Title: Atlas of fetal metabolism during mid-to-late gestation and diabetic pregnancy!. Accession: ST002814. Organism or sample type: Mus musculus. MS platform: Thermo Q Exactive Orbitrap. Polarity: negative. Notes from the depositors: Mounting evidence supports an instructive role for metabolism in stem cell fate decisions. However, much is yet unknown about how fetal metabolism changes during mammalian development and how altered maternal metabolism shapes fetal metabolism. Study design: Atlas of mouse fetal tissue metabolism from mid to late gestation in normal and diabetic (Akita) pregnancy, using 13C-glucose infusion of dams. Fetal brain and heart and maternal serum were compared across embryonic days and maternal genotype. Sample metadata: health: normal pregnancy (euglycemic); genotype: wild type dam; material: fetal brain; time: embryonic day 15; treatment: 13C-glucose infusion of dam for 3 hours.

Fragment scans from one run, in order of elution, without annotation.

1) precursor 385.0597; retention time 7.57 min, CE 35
large (over 25%): 57.033; 87.007; 129.017; 147.028; 191.018 | small (up to 25%): 59.012; 68.996; 71.012; 72.991; 75.007; 83.012; 85.028; 86.983; 87.028; 89.023; 99.007; 101.022; 111.007; 115.002; 117.017; 119.033; 129.055; 130.997; 165.038; 175.023; 209.029

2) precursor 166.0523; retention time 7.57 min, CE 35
large (over 25%): 79.956; 166.052 | small (up to 25%): 68.994; 80.963; 122.031; 150.015

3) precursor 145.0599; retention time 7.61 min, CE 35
large (over 25%): 102.054; 127.049; 128.033; 145.060 | small (up to 25%): 58.028; 67.029; 71.012; 72.007; 72.991; 74.023; 82.028; 84.044; 85.900; 86.023; 97.039; 98.023; 99.054; 101.070; 102.023; 102.082; 105.047; 106.015; 107.023; 109.039; 125.034; 128.073; 129.036; 141.029

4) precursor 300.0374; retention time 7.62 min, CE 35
large (over 25%): 124.005 | small (up to 25%): 71.012; 79.956; 87.007; 115.002; 123.966; 124.040; 175.023

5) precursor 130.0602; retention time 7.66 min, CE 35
large (over 25%): 88.039 | small (up to 25%): 70.028; 71.023; 72.007; 88.014; 88.060; 89.042; 95.023; 113.034; 114.018

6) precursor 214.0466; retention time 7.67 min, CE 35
large (over 25%): 78.957; 140.010; 214.047 | small (up to 25%): 139.964; 139.988; 152.994; 171.004

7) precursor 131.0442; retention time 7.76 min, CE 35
large (over 25%): 59.012; 71.012; 88.039; 89.042; 90.969; 115.001; 116.024 | small (up to 25%): 107.035; 116.005

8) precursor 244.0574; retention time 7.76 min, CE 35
large (over 25%): 60.991; 78.957; 95.960; 96.968 | small (up to 25%): 78.937; 96.992; 122.983; 138.978; 152.010

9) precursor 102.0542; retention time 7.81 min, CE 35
large (over 25%): 102.054 | small (up to 25%): 57.033; 84.044

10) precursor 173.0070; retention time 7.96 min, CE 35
large (over 25%): 88.039; 130.049 | small (up to 25%): 58.028; 59.012; 70.028; 71.012; 88.018; 88.063; 96.991; 112.039; 114.018; 115.002; 132.028; 156.028

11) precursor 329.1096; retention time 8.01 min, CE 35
large (over 25%): 102.054; 128.033; 146.044 | small (up to 25%): 146.090

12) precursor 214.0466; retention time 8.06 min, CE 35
large (over 25%): 78.957; 140.010; 214.047 | small (up to 25%): 96.968; 139.966; 152.994; 171.004

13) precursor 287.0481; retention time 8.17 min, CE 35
large (over 25%): 132.028 | small (up to 25%): 88.038; 104.033; 115.002

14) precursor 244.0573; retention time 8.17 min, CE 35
large (over 25%): 60.991; 78.957; 95.960; 96.968; 122.983 | small (up to 25%): 96.941; 96.992; 138.978; 152.010

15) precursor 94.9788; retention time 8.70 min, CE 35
large (over 25%): 76.968; 94.979

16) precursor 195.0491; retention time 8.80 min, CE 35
large (over 25%): 75.007; 78.957; 80.963; 96.968; 195.049 | small (up to 25%): 59.012; 62.966; 71.012; 72.992; 87.007; 99.007; 105.952; 112.046; 129.017; 136.930; 145.931; 146.193; 158.924; 177.039

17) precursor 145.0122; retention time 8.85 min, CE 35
large (over 25%): 101.023 | small (up to 25%): 56.994; 57.033; 59.013; 68.027; 71.012; 71.049; 73.028; 74.031; 83.012; 83.049; 87.007; 91.051; 99.007; 101.059; 102.026; 102.054; 113.096; 115.002; 128.034; 145.013

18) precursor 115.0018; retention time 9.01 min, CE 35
large (over 25%): 71.012 | small (up to 25%): 71.049; 72.016; 115.002

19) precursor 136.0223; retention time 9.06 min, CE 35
large (over 25%): 73.019; 118.012; 136.022 | small (up to 25%): 72.015; 73.995; 74.022; 74.998; 75.007; 76.010; 78.957; 80.963; 90.026; 91.029; 92.033; 96.968; 109.940; 116.005; 117.976; 118.043; 119.015

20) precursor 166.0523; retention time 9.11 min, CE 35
large (over 25%): 79.956; 166.052 | small (up to 25%): 68.994; 78.957; 80.963; 122.031

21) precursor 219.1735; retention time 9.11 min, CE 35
large (over 25%): 219.174 | small (up to 25%): 78.957; 99.007

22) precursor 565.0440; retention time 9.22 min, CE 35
large (over 25%): 78.957; 96.968; 323.027 | small (up to 25%): 78.937; 96.940; 111.018; 120.968; 138.979; 150.978; 158.923; 174.979; 176.934; 192.989; 201.965; 211.000; 241.010; 241.959; 260.242; 272.955; 280.021; 305.017; 320.976; 383.998; 384.982; 402.991; 487.720

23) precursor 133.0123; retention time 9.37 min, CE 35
large (over 25%): 71.012; 115.002; 133.012 | small (up to 25%): 72.016; 72.991; 89.022; 114.965; 114.973; 115.035; 116.005

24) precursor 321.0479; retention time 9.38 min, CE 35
large (over 25%): 78.957; 96.968; 187.040; 205.051 | small (up to 25%): 71.012; 89.004; 138.978; 140.010; 179.054; 204.056

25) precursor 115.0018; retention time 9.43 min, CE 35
large (over 25%): 71.012 | small (up to 25%): 59.012; 68.994; 71.048; 72.015; 90.992; 97.028; 115.002

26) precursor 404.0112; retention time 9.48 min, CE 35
large (over 25%): 124.005; 152.000 | small (up to 25%): 78.957; 79.955; 80.963; 96.968; 106.979; 111.018; 112.022; 123.969; 124.047; 143.044; 151.951; 151.980; 158.923; 195.990; 272.955

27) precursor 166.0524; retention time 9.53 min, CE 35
large (over 25%): 79.956; 166.052 | small (up to 25%): 68.994; 79.935; 80.963; 122.031

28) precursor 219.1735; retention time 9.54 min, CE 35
large (over 25%): 219.174 | small (up to 25%): 78.957

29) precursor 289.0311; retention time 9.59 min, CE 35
large (over 25%): 96.968 | small (up to 25%): 78.957; 87.007; 88.039; 95.023; 129.017; 131.081; 132.028; 156.076; 173.102; 181.083; 199.000; 210.085; 211.069

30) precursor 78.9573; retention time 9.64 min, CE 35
large (over 25%): 78.957

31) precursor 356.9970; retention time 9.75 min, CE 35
large (over 25%): 78.957; 96.968 | small (up to 25%): 96.944; 96.994; 101.023; 138.978; 168.989; 198.999; 223.000; 259.021

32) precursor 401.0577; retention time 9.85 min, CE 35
large (over 25%): 96.007; 128.033; 146.044 | small (up to 25%): 58.028; 84.044; 95.983; 96.958; 96.991; 102.054; 127.995; 128.013; 129.017; 155.044; 156.028; 182.044; 226.034; 241.081; 285.071

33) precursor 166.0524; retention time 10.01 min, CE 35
large (over 25%): 79.956; 166.052 | small (up to 25%): 68.994; 80.963; 122.031; 122.966; 140.976

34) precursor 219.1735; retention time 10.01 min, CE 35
large (over 25%): 219.174 | small (up to 25%): 219.078; 219.099; 219.139; 219.218; 219.258

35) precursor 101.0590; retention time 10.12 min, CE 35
large (over 25%): 56.994; 60.991; 101.059 | small (up to 25%): 58.028; 66.903; 69.994; 73.028; 99.041

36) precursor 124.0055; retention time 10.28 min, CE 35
large (over 25%): 79.956; 124.005 | small (up to 25%): 57.036; 87.923

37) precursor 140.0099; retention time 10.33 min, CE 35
large (over 25%): 78.957 | small (up to 25%): 60.050; 73.028; 74.992; 96.975; 122.905; 140.010

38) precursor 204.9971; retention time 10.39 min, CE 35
large (over 25%): 72.991; 103.002; 105.017; 116.981 | small (up to 25%): 56.948; 59.012; 75.007; 84.871; 87.007; 88.986; 117.905; 125.023; 133.013

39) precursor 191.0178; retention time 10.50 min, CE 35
large (over 25%): 85.028; 87.007; 111.007 | small (up to 25%): 57.033; 86.031; 86.985; 88.010; 110.976; 112.010; 129.017; 130.021; 173.007; 191.018

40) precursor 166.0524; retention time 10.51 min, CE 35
large (over 25%): 79.956; 166.052 | small (up to 25%): 68.994; 78.957; 79.935; 80.963; 122.031; 122.966; 140.976

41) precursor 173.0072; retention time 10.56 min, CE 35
large (over 25%): 85.028 | small (up to 25%): 85.004; 85.049; 86.031; 111.007; 112.010; 129.017; 130.021; 154.946; 154.958; 155.945

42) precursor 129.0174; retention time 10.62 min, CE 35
large (over 25%): 58.992; 85.028 | small (up to 25%): 58.931; 68.994; 85.008; 85.050; 86.031; 129.017

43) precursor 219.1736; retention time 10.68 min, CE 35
large (over 25%): 219.174 | small (up to 25%): 96.958

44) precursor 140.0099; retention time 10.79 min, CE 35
large (over 25%): 78.957 | small (up to 25%): 68.013; 74.992; 122.905; 140.010

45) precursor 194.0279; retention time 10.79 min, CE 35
large (over 25%): 87.034; 88.010; 89.014; 113.014; 114.017 | small (up to 25%): 58.036; 59.040; 78.957; 86.031; 87.007; 87.013; 88.038; 90.017; 96.958; 96.968; 111.007; 112.010; 112.982; 113.985; 114.053; 115.021; 131.024; 132.028; 158.006; 176.018; 194.028

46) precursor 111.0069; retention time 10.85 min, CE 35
large (over 25%): 67.017; 111.007 | small (up to 25%): 53.002; 83.012; 85.028

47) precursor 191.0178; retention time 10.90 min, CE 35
large (over 25%): 85.028; 87.007; 111.007 | small (up to 25%): 57.033; 67.017; 86.031; 88.010; 110.974; 111.035; 112.010; 129.017; 173.007; 191.018

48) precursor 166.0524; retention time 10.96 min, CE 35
large (over 25%): 79.956; 166.052 | small (up to 25%): 60.991; 68.994; 79.976; 80.963; 122.966; 140.976

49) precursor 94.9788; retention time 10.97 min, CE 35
large (over 25%): 76.968; 94.979

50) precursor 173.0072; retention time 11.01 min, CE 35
large (over 25%): 85.028; 111.007; 154.946 | small (up to 25%): 57.033; 67.017; 76.969; 85.006; 86.031; 90.970; 94.979; 111.080; 112.011; 129.017; 146.112; 153.909; 154.958; 155.945

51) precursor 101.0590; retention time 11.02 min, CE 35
large (over 25%): 56.994; 60.991; 101.059 | small (up to 25%): 73.028; 99.041
